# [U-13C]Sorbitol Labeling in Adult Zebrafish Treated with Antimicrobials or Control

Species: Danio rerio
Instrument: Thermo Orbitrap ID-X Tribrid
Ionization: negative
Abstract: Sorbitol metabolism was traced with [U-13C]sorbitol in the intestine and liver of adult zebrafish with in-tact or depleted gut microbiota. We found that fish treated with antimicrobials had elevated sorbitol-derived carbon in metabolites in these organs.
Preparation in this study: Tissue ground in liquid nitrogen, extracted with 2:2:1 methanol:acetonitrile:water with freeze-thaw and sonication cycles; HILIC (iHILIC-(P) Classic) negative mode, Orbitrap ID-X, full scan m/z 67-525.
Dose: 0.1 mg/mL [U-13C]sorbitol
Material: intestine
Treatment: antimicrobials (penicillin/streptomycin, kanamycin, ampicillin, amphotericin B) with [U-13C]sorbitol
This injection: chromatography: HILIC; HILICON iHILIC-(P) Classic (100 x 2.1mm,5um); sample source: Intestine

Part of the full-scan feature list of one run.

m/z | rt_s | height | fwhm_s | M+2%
408.221 | 76 | 1.2e5 | 4 | -
81.809 | 76 | 8.9e4 | 4 | -
315.233 | 76 | 7.2e4 | 4 | -
609.489 | 76 | 6.6e4 | 4 | -
295.264 | 76 | 5.1e4 | 5 | -
344.190 | 76 | 4.7e4 | 4 | -
380.190 | 76 | 4.3e4 | 3 | -
322.247 | 76 | 4.1e4 | 3 | -
406.206 | 76 | 3.7e4 | 3 | -
432.221 | 76 | 3.2e4 | 4 | -
82.060 | 76 | 3.0e4 | 5 | -
463.306 | 76 | 2.4e4 | 5 | -
375.221 | 76 | 2.4e4 | 5 | -
445.353 | 76 | 2.1e4 | 3 | -
327.447 | 76 | 1.8e4 | 3 | -
68.996 | 76 | 1.7e4 | 2 | -
657.509 | 76 | 1.6e4 | 4 | -
82.312 | 76 | 1.6e4 | 4 | -
82.313 | 76 | 1.5e4 | 5 | -
70.312 | 76 | 1.4e4 | 6 | -
116.072 | 76 | 1.4e4 | 4 | -
128.035 | 76 | 1.3e4 | 4 | -
489.394 | 76 | 1.3e4 | 4 | -
607.473 | 77 | 1.2e5 | 4 | -
173.424 | 77 | 5.9e4 | 4 | -
390.229 | 77 | 4.4e4 | 4 | -
344.190 | 77 | 4.2e4 | 5 | -
360.221 | 77 | 3.6e4 | 4 | -
583.473 | 77 | 2.9e4 | 5 | -
341.269 | 77 | 2.9e4 | 5 | -
356.190 | 77 | 2.5e4 | 3 | -
257.227 | 77 | 2.3e4 | 5 | -
75.452 | 77 | 2.2e4 | 5 | -
584.477 | 77 | 2.1e4 | 3 | -
391.296 | 77 | 1.9e4 | 4 | -
377.237 | 77 | 1.3e4 | 2 | -
75.809 | 77 | 1.3e4 | 2 | -
75.734 | 77 | 1.2e4 | 5 | -
70.059 | 77 | 1.0e4 | 3 | -
269.248 | 77 | 1.3e5 | 4 | -
